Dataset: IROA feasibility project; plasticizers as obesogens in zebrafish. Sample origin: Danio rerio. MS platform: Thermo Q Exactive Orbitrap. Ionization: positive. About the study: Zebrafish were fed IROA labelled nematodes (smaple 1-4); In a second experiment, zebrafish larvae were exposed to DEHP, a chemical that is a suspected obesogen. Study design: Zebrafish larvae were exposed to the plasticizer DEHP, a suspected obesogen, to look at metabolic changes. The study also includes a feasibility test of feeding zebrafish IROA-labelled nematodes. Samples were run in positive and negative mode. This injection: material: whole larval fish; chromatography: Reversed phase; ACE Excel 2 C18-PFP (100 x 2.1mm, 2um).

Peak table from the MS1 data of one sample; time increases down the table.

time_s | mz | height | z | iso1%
376 | 125.097 | 2.2e5 | - | -
376 | 109.074 | 2.0e5 | - | -
376 | 173.103 | 1.0e5 | - | -
376 | 256.058 | 7.9e4 | - | -
376 | 81.014 | 6.4e4 | - | -
376 | 113.069 | 6.1e4 | - | -
376 | 138.091 | 5.4e4 | - | -
376 | 76.039 | 5.2e4 | - | -
376 | 133.097 | 4.1e4 | - | -
376 | 113.963 | 3.0e5 | - | -
376 | 194.088 | 2.1e5 | - | -
376 | 149.059 | 1.1e5 | 1 | 7
376 | 188.068 | 9.5e4 | - | -
376 | 85.076 | 9.4e4 | - | -
376 | 131.049 | 7.6e4 | - | -
377 | 83.536 | 8.3e4 | - | -
377 | 103.054 | 8.0e4 | - | -
377 | 161.003 | 6.9e4 | - | -
377 | 202.179 | 5.8e4 | - | -
377 | 186.956 | 1.3e5 | - | -
377 | 102.055 | 8.3e4 | - | -
377 | 108.536 | 6.8e4 | - | -
377 | 163.997 | 4.2e4 | - | -
377 | 246.144 | 3.9e4 | - | -
377 | 129.066 | 8.9e4 | - | -
377 | 82.022 | 5.3e4 | - | -
378 | 155.986 | 3.9e4 | - | -
378 | 118.123 | 1.7e5 | - | -
378 | 224.041 | 9.0e4 | - | -
378 | 191.138 | 5.9e4 | - | -
379 | 108.081 | 4.8e4 | - | -
379 | 330.085 | 3.9e4 | - | -
380 | 253.118 | 7.2e4 | 1 | 15
380 | 90.504 | 6.1e4 | - | -
380 | 173.078 | 4.1e4 | - | -
380 | 309.166 | 4.0e4 | 2 | 42
381 | 175.118 | 5.8e4 | - | -
381 | 83.037 | 6.4e4 | - | -
382 | 275.074 | 2.2e5 | 1 | 10
382 | 253.093 | 6.0e4 | - | -
382 | 220.116 | 3.8e4 | - | -
382 | 228.133 | 8.1e4 | - | -
383 | 123.049 | 3.8e4 | - | -
383 | 172.120 | 4.4e4 | - | -
384 | 212.091 | 3.9e4 | - | -
384 | 290.084 | 7.4e4 | 1 | 14
384 | 269.112 | 4.1e4 | - | -
385 | 323.069 | 7.3e4 | 2 | 22
385 | 113.059 | 1.7e5 | - | -
385 | 83.037 | 6.1e4 | - | -
386 | 190.993 | 7.6e4 | - | -
386 | 252.075 | 7.6e4 | 2 | 30
386 | 216.133 | 4.9e4 | 2 | 27
386 | 327.059 | 4.4e4 | - | -
387 | 70.514 | 4.1e4 | - | -
387 | 83.536 | 8.8e4 | - | -
387 | 87.092 | 5.7e4 | - | -
388 | 116.546 | 4.5e4 | - | -
389 | 244.645 | 9.0e4 | 2 | 19
389 | 135.102 | 4.8e4 | - | -
389 | 90.548 | 6.8e4 | - | -
389 | 219.134 | 4.6e4 | - | -
389 | 241.104 | 4.4e4 | - | -
389 | 185.627 | 2.4e5 | 2 | 25
390 | 123.080 | 1.4e5 | - | -
390 | 287.076 | 6.7e4 | 2 | 25
390 | 370.245 | 5.4e4 | - | -
390 | 219.125 | 1.8e5 | - | -
390 | 212.111 | 9.5e4 | 1 | 12
391 | 99.014 | 1.2e5 | - | -
391 | 189.123 | 6.9e4 | - | -
391 | 87.004 | 4.4e4 | - | -
391 | 70.514 | 3.9e4 | - | -
391 | 239.102 | 1.9e5 | 1 | 11
391 | 112.050 | 1.3e5 | - | -
391 | 85.076 | 1.1e5 | - | -
392 | 313.515 | 1.1e5 | 3 | 50
392 | 220.647 | 8.4e4 | 2 | 29
392 | 83.037 | 6.5e4 | - | -
392 | 267.133 | 6.0e4 | - | -
392 | 228.133 | 7.8e4 | - | -
392 | 220.116 | 4.2e4 | - | -
393 | 119.001 | 8.7e4 | - | -
393 | 150.091 | 4.6e4 | - | -
393 | 70.514 | 3.9e4 | - | -
394 | 124.037 | 5.0e4 | - | -
394 | 140.107 | 1.0e5 | - | -
395 | 252.072 | 5.5e4 | - | -
395 | 207.639 | 1.1e5 | 2 | 22
396 | 287.076 | 8.8e4 | 2 | 20
396 | 90.521 | 8.7e4 | - | -
396 | 281.113 | 4.1e4 | - | -
397 | 112.050 | 1.1e5 | - | -
397 | 271.081 | 6.4e4 | 2 | 18
397 | 220.118 | 1.2e5 | 1 | 11
397 | 201.043 | 1.0e5 | - | -
397 | 159.113 | 9.2e4 | - | -
397 | 118.030 | 5.0e4 | - | -
397 | 108.043 | 4.3e4 | - | -
397 | 117.048 | 4.0e4 | - | -
397 | 139.562 | 4.0e4 | - | -
397 | 143.040 | 1.3e5 | - | -
397 | 115.075 | 7.8e4 | - | -
397 | 98.536 | 7.5e4 | - | -
397 | 119.551 | 6.5e4 | - | -
397 | 228.133 | 6.1e4 | - | -
397 | 110.044 | 4.8e4 | - | -
398 | 170.544 | 2.6e5 | 2 | 13
398 | 182.052 | 1.5e5 | 2 | 15
398 | 265.079 | 1.2e5 | 1 | 14
398 | 117.055 | 8.2e4 | - | -
398 | 197.078 | 4.6e4 | - | -
398 | 161.539 | 4.3e4 | - | -
398 | 128.556 | 4.1e4 | - | -
398 | 243.097 | 9.2e4 | - | -
398 | 216.099 | 7.8e4 | - | -
398 | 246.144 | 5.8e4 | - | -
398 | 124.087 | 1.4e5 | - | -
398 | 166.122 | 7.9e4 | - | -
399 | 212.149 | 2.0e5 | - | -
399 | 279.074 | 6.6e4 | - | -
399 | 133.086 | 3.8e4 | - | -
399 | 226.165 | 3.7e4 | - | -
399 | 134.044 | 2.9e5 | 1 | 4
399 | 179.128 | 1.5e5 | 2 | 19
399 | 126.044 | 1.0e5 | - | -
399 | 83.536 | 8.8e4 | - | -
399 | 317.182 | 5.6e4 | - | -
399 | 108.536 | 4.4e4 | - | -
400 | 222.644 | 2.5e5 | 2 | 19
400 | 77.999 | 6.7e4 | - | -
400 | 307.079 | 4.4e4 | - | -
400 | 232.128 | 2.1e5 | - | -
400 | 89.507 | 1.3e5 | - | -
400 | 224.111 | 9.2e4 | - | -
400 | 339.193 | 2.4e5 | 3 | 60
401 | 210.062 | 2.8e5 | 1 | 6
401 | 154.027 | 7.0e4 | - | -
401 | 353.145 | 4.5e4 | - | -
402 | 299.082 | 1.0e5 | 2 | 24
402 | 90.506 | 6.9e4 | - | -
402 | 236.110 | 3.2e5 | 1 | 15
402 | 243.126 | 6.3e4 | - | -
403 | 250.093 | 7.3e4 | - | -
403 | 291.084 | 5.4e4 | - | -
403 | 152.056 | 4.0e4 | - | -
403 | 218.138 | 6.8e4 | - | -
403 | 247.167 | 1.2e5 | - | -
404 | 316.671 | 5.5e4 | 2 | 32
405 | 171.065 | 5.4e4 | - | -
405 | 189.076 | 4.6e4 | - | -
405 | 128.118 | 4.6e4 | - | -
405 | 234.123 | 8.8e4 | - | -
405 | 112.050 | 5.5e4 | - | -
405 | 100.076 | 4.5e4 | - | -
406 | 83.536 | 9.4e4 | - | -
406 | 243.126 | 7.9e4 | - | -
406 | 152.107 | 4.5e4 | - | -
407 | 203.138 | 4.7e4 | - | -
407 | 320.185 | 3.7e4 | 3 | 47
407 | 283.086 | 2.6e5 | 2 | 29
407 | 186.149 | 5.5e4 | - | -
408 | 159.065 | 7.7e4 | - | -
408 | 255.158 | 5.4e4 | 2 | 36
408 | 176.972 | 1.6e5 | - | -
409 | 260.159 | 8.6e4 | - | -
409 | 248.124 | 3.0e5 | - | -
409 | 240.105 | 1.6e5 | 1 | 13
409 | 189.123 | 1.9e5 | 1 | 8
409 | 97.514 | 1.3e5 | - | -
409 | 180.159 | 6.7e4 | - | -
409 | 152.128 | 4.3e4 | - | -
410 | 201.073 | 4.6e4 | - | -
411 | 215.655 | 4.1e4 | 2 | 40
411 | 165.112 | 8.7e4 | - | -
411 | 187.094 | 7.3e4 | - | -
411 | 83.037 | 6.9e4 | - | -
411 | 170.117 | 8.1e4 | - | -
412 | 100.510 | 1.5e5 | - | -
412 | 70.514 | 4.1e4 | - | -
412 | 296.843 | 1.1e5 | 3 | 48
412 | 211.094 | 6.9e4 | - | -
412 | 238.057 | 5.3e4 | - | -
412 | 228.134 | 4.2e4 | - | -
413 | 124.112 | 1.0e5 | 1 | 10
413 | 274.140 | 1.0e5 | - | -
413 | 91.524 | 1.0e5 | - | -
413 | 266.121 | 5.3e4 | - | -
413 | 180.102 | 4.7e4 | - | -
413 | 224.110 | 9.4e4 | - | -
413 | 70.514 | 4.1e4 | - | -
413 | 232.128 | 2.0e5 | - | -
413 | 210.112 | 1.2e5 | - | -
413 | 90.548 | 8.3e4 | - | -
413 | 219.711 | 5.7e4 | - | -
414 | 108.536 | 5.3e4 | - | -
414 | 99.506 | 3.9e4 | - | -
414 | 175.613 | 3.9e4 | - | -
414 | 129.055 | 1.3e5 | - | -
414 | 125.031 | 3.9e4 | - | -
414 | 508.775 | 4.6e4 | 2 | 48
414 | 339.520 | 4.1e4 | 3 | 74
415 | 96.526 | 5.1e4 | - | -
416 | 77.999 | 6.2e4 | - | -
416 | 237.085 | 6.3e4 | - | -
416 | 572.147 | 4.7e4 | 1 | 26
416 | 305.551 | 3.9e4 | - | -
416 | 90.521 | 9.4e4 | - | -
416 | 183.099 | 6.2e4 | - | -
417 | 90.055 | 1.5e5 | 1 | 4
417 | 143.106 | 5.1e4 | - | -
417 | 168.042 | 1.4e5 | 2 | 14
417 | 295.128 | 1.4e5 | 1 | 14
417 | 179.550 | 6.1e4 | - | -
417 | 159.037 | 4.0e4 | - | -
417 | 83.537 | 7.9e4 | - | -
418 | 166.086 | 4.4e4 | - | -
418 | 556.154 | 5.8e4 | 1 | 26
418 | 90.550 | 4.8e4 | - | -
419 | 156.102 | 4.2e4 | - | -
419 | 260.124 | 5.7e4 | - | -
420 | 181.072 | 5.4e4 | - | -
420 | 261.143 | 5.1e4 | - | -
420 | 296.097 | 3.1e5 | 1 | 13
420 | 176.531 | 1.9e5 | 2 | 12
420 | 318.079 | 1.6e5 | 1 | 15
420 | 173.129 | 6.8e4 | - | -
420 | 224.127 | 6.8e4 | - | -
420 | 380.051 | 3.8e4 | - | -
421 | 83.037 | 6.8e4 | - | -
422 | 168.065 | 8.9e4 | - | -
422 | 178.123 | 2.6e5 | 1 | 13
422 | 231.170 | 4.2e4 | - | -
422 | 129.055 | 1.5e5 | - | -
422 | 134.037 | 1.4e5 | - | -
422 | 101.060 | 8.0e4 | - | -
422 | 169.047 | 4.4e4 | - | -
422 | 131.533 | 4.2e4 | - | -
422 | 111.044 | 1.5e5 | 1 | 6
422 | 122.528 | 1.4e5 | - | -
422 | 90.506 | 5.0e4 | - | -
422 | 147.065 | 4.7e4 | - | -
423 | 134.044 | 2.2e5 | - | -
423 | 237.123 | 8.2e4 | - | -
424 | 90.549 | 8.2e4 | - | -
424 | 284.206 | 1.7e5 | 1 | 16
424 | 91.524 | 1.0e5 | - | -
424 | 139.052 | 9.9e4 | - | -
424 | 168.102 | 4.1e4 | - | -
425 | 135.044 | 3.9e4 | - | -
425 | 208.133 | 1.2e5 | 1 | 16
425 | 114.531 | 6.7e4 | - | -
425 | 123.536 | 6.6e4 | - | -
425 | 126.039 | 1.1e5 | - | -
425 | 83.037 | 6.8e4 | - | -
426 | 223.107 | 2.6e5 | 1 | 13
426 | 273.120 | 4.6e4 | 2 | 34
426 | 172.618 | 4.4e4 | - | -
426 | 83.536 | 9.1e4 | - | -
427 | 90.521 | 8.3e4 | - | -
427 | 70.514 | 4.3e4 | - | -
428 | 185.128 | 4.1e4 | - | -
429 | 229.154 | 7.0e4 | - | -
429 | 180.138 | 4.4e4 | - | -
430 | 82.022 | 1.2e5 | - | -
430 | 90.548 | 8.5e4 | - | -
430 | 184.096 | 2.3e5 | 1 | 10
430 | 212.206 | 5.7e4 | - | -
431 | 359.196 | 7.0e4 | 2 | 37
431 | 141.806 | 5.4e4 | - | -
431 | 89.507 | 1.9e5 | - | -
431 | 275.109 | 4.1e4 | - | -
432 | 90.503 | 8.6e4 | - | -
432 | 83.037 | 6.6e4 | - | -
433 | 138.091 | 6.8e4 | - | -
433 | 97.029 | 4.9e4 | - | -
433 | 154.990 | 8.6e4 | - | -
434 | 203.091 | 4.9e4 | - | -
434 | 181.083 | 1.1e5 | - | -
434 | 141.091 | 9.7e4 | - | -
435 | 138.128 | 1.1e5 | 1 | 11
435 | 89.507 | 1.7e5 | - | -
435 | 201.620 | 9.1e4 | - | -
435 | 77.999 | 6.7e4 | - | -
435 | 197.612 | 4.9e4 | 2 | 41
435 | 172.618 | 4.3e4 | - | -
436 | 83.536 | 9.7e4 | - | -
436 | 232.633 | 5.6e4 | 2 | 31
436 | 73.532 | 5.1e4 | - | -
437 | 102.091 | 9.3e4 | - | -
437 | 353.218 | 4.2e4 | 1 | 30
437 | 177.113 | 8.5e4 | 2 | 20
438 | 178.123 | 8.0e4 | - | -
438 | 189.076 | 4.3e4 | - | -
438 | 70.514 | 4.2e4 | - | -
439 | 338.144 | 6.9e4 | 2 | 36
439 | 206.102 | 3.8e4 | - | -
440 | 229.154 | 1.5e5 | 1 | 12
440 | 305.156 | 2.6e5 | 1 | 14
440 | 283.174 | 2.5e5 | 1 | 13
440 | 161.064 | 7.4e4 | 2 | 19
440 | 328.232 | 5.8e4 | - | -
440 | 102.005 | 4.0e4 | - | -
441 | 223.093 | 2.3e5 | 1 | 10
441 | 183.101 | 8.1e4 | 1 | 11
441 | 246.169 | 5.3e4 | - | -
441 | 209.078 | 4.5e4 | - | -
441 | 239.067 | 4.0e4 | - | -
441 | 146.980 | 1.7e5 | 1 | 6
441 | 168.065 | 4.1e4 | - | -
441 | 250.144 | 4.0e4 | - | -
442 | 90.507 | 5.5e4 | - | -
442 | 253.117 | 5.4e4 | - | -
442 | 83.536 | 9.0e4 | - | -
442 | 225.109 | 7.7e4 | - | -
442 | 123.048 | 4.2e4 | - | -
442 | 70.514 | 4.0e4 | - | -
443 | 139.123 | 6.9e4 | - | -
443 | 340.063 | 4.8e4 | - | -
443 | 199.127 | 4.5e4 | 2 | 28
443 | 196.026 | 2.5e5 | 2 | 16
443 | 167.526 | 2.5e5 | 2 | 17
443 | 180.051 | 1.8e5 | 2 | 21
443 | 334.054 | 1.5e5 | 1 | 18
443 | 341.155 | 1.3e5 | 1 | 20
443 | 74.060 | 1.3e5 | - | -
443 | 613.171 | 1.3e5 | 1 | 33
443 | 591.191 | 1.1e5 | 1 | 31
443 | 190.036 | 9.5e4 | 2 | 21
443 | 219.075 | 7.7e4 | - | -
443 | 462.619 | 7.6e4 | 2 | 42
443 | 201.620 | 7.0e4 | - | -
443 | 218.066 | 6.0e4 | - | -
443 | 194.066 | 5.5e4 | - | -
443 | 108.518 | 5.0e4 | - | -
443 | 216.515 | 4.8e4 | - | -
443 | 232.154 | 4.5e4 | - | -
443 | 174.516 | 4.4e4 | - | -
443 | 254.089 | 4.0e4 | - | -
444 | 111.541 | 1.3e5 | - | -
444 | 108.536 | 7.2e4 | - | -
444 | 167.034 | 5.8e4 | - | -
444 | 137.515 | 4.1e4 | - | -
444 | 302.194 | 1.1e5 | 1 | 14
445 | 222.148 | 8.9e4 | 1 | 20
445 | 113.017 | 4.1e4 | - | -
446 | 280.128 | 4.9e4 | - | -
446 | 198.120 | 5.0e4 | - | -
446 | 280.104 | 3.8e4 | - | -
446 | 109.022 | 7.3e4 | - | -
447 | 113.096 | 3.9e4 | - | -
447 | 156.042 | 2.5e5 | - | -
447 | 83.037 | 7.1e4 | - | -
447 | 314.179 | 5.3e4 | - | -
447 | 319.136 | 4.4e4 | - | -
448 | 82.022 | 1.8e5 | - | -
448 | 123.049 | 4.6e4 | - | -
448 | 90.548 | 9.4e4 | - | -
449 | 89.507 | 1.9e5 | - | -
449 | 90.503 | 8.8e4 | - | -
449 | 337.150 | 4.3e4 | - | -
449 | 70.514 | 4.2e4 | - | -
449 | 228.133 | 4.2e4 | - | -
449 | 223.107 | 2.3e5 | 1 | 12
449 | 244.128 | 4.4e4 | - | -
449 | 90.550 | 7.9e4 | - | -
449 | 218.984 | 5.5e4 | - | -
450 | 77.999 | 6.1e4 | - | -
450 | 83.517 | 5.1e4 | - | -
450 | 299.146 | 4.2e4 | - | -
451 | 83.037 | 7.2e4 | - | -
451 | 136.112 | 4.2e4 | - | -
451 | 123.049 | 6.4e4 | - | -
451 | 170.081 | 5.6e4 | - | -
451 | 90.521 | 7.8e4 | - | -
451 | 94.521 | 4.7e4 | - | -
451 | 130.509 | 3.8e4 | - | -
451 | 197.078 | 7.5e4 | - | -
451 | 173.030 | 6.3e4 | - | -
451 | 186.019 | 5.1e4 | - | -
451 | 99.044 | 4.2e4 | - | -
452 | 83.517 | 4.8e4 | - | -
452 | 157.086 | 4.6e4 | - | -
452 | 97.534 | 4.4e4 | - | -
452 | 327.200 | 1.4e5 | 1 | 15
452 | 125.059 | 6.4e4 | - | -
452 | 239.125 | 5.1e4 | - | -
452 | 102.006 | 5.0e4 | - | -
452 | 183.077 | 3.9e4 | - | -
452 | 349.183 | 1.4e5 | 1 | 20
452 | 171.065 | 8.5e4 | - | -
452 | 361.232 | 7.5e4 | 2 | 44
452 | 159.065 | 6.1e4 | - | -
453 | 150.120 | 7.4e4 | - | -
453 | 236.110 | 6.2e4 | - | -
453 | 302.176 | 5.0e4 | 2 | 38
453 | 83.517 | 4.6e4 | - | -
453 | 244.128 | 1.5e5 | - | -
453 | 220.116 | 1.1e5 | 1 | 17
453 | 259.171 | 7.9e4 | 2 | 25
